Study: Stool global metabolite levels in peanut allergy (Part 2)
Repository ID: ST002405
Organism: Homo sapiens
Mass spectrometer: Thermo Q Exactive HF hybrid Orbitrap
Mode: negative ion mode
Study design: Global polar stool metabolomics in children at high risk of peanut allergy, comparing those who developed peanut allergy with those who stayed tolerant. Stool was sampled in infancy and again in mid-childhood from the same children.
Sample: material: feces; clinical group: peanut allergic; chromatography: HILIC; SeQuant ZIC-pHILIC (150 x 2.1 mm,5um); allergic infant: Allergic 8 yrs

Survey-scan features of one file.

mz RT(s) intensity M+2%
196.0697 740 2.4e5 -
203.0669 740 2.0e5 -
349.1839 740 1.6e5 -
214.0355 740 1.3e5 -
95.9791 740 1.2e5 -
128.0346 740 8.2e4 -
258.0703 740 7.2e4 -
80.0106 740 6.1e4 -
143.0343 740 4.4e4 -
116.7184 742 2.1e5 -
117.3193 742 1.9e5 -
101.0233 742 1.9e5 -
143.1071 742 1.5e5 -
195.0408 742 1.2e5 -
257.1029 742 1.1e5 -
115.0390 742 9.2e4 -
146.6068 742 9.1e4 -
87.0075 742 8.9e4 -
130.0218 742 6.4e4 -
117.2955 742 6.4e4 -
254.0597 742 6.2e4 -
98.0237 742 6.2e4 -
116.7421 742 6.1e4 -
90.0267 742 6.0e4 -
199.1697 742 6.0e4 -
123.9013 742 5.9e4 -
77.9450 742 5.8e4 -
77.9416 742 4.9e4 -
87.0078 743 9.6e4 -
147.4531 743 9.4e4 -
165.0402 743 5.6e4 -
201.0401 743 5.2e4 -
103.0391 744 1.8e5 -
121.0287 744 1.6e5 -
85.0284 744 9.9e4 -
303.0527 744 9.5e4 -
118.0445 744 8.3e4 -
125.0349 744 7.5e4 -
118.0500 744 6.9e4 -
292.1156 744 6.1e4 -
201.0011 744 6.1e4 -
77.9385 744 5.0e4 -
96.2199 744 4.6e4 -
139.0005 745 2.1e5 -
295.0670 745 2.0e5 -
101.0235 745 1.5e5 -
169.0112 745 1.2e5 -
85.0283 745 1.0e5 -
103.9978 745 5.3e4 -
230.0125 747 1.1e5 -
131.0706 747 9.8e4 -
245.1141 747 7.5e4 -
291.1199 747 6.5e4 -
489.1462 747 6.4e4 -
232.0460 747 5.9e4 -
251.0033 747 5.3e4 -
124.0006 747 4.5e4 -
164.0710 748 1.1e5 -
243.0620 748 1.0e5 -
171.1382 748 8.6e4 -
146.0565 748 7.8e4 -
122.9667 748 5.7e4 -
305.1354 748 5.7e4 -
210.0515 748 4.6e4 -
89.0388 748 4.4e4 -
246.0727 748 4.3e4 -
75.0076 748 4.3e4 -
91.0389 750 7.3e4 -
128.0346 750 5.3e4 -
260.1250 750 4.5e4 -
341.1088 751 1.9e5 -
103.0504 751 1.3e5 -
125.0349 751 7.2e4 -
223.0276 751 5.2e4 -
146.0567 752 1.3e5 -
122.9669 752 4.9e4 -
156.9425 752 4.6e4 -
135.0445 752 4.3e4 -
274.1045 753 1.1e5 -
216.1349 753 6.2e4 -
123.0272 753 5.1e4 -
239.0673 755 1.2e5 -
82.5025 755 6.4e4 -
96.9764 755 5.3e4 -
157.0137 756 8.6e4 -
189.0398 756 8.5e4 -
163.0241 756 5.0e4 -
205.0352 757 8.9e4 -
95.9792 757 6.8e4 -
91.0389 757 5.1e4 -
433.1827 757 5.1e4 -
92.0206 757 4.5e4 -
215.0558 758 1.2e5 -
167.9965 758 7.9e4 -
145.0445 758 5.8e4 -
134.9604 758 5.4e4 -
221.9718 760 2.3e5 -
305.0878 760 7.9e4 -
218.0126 760 7.3e4 -
111.0191 761 1.4e5 -
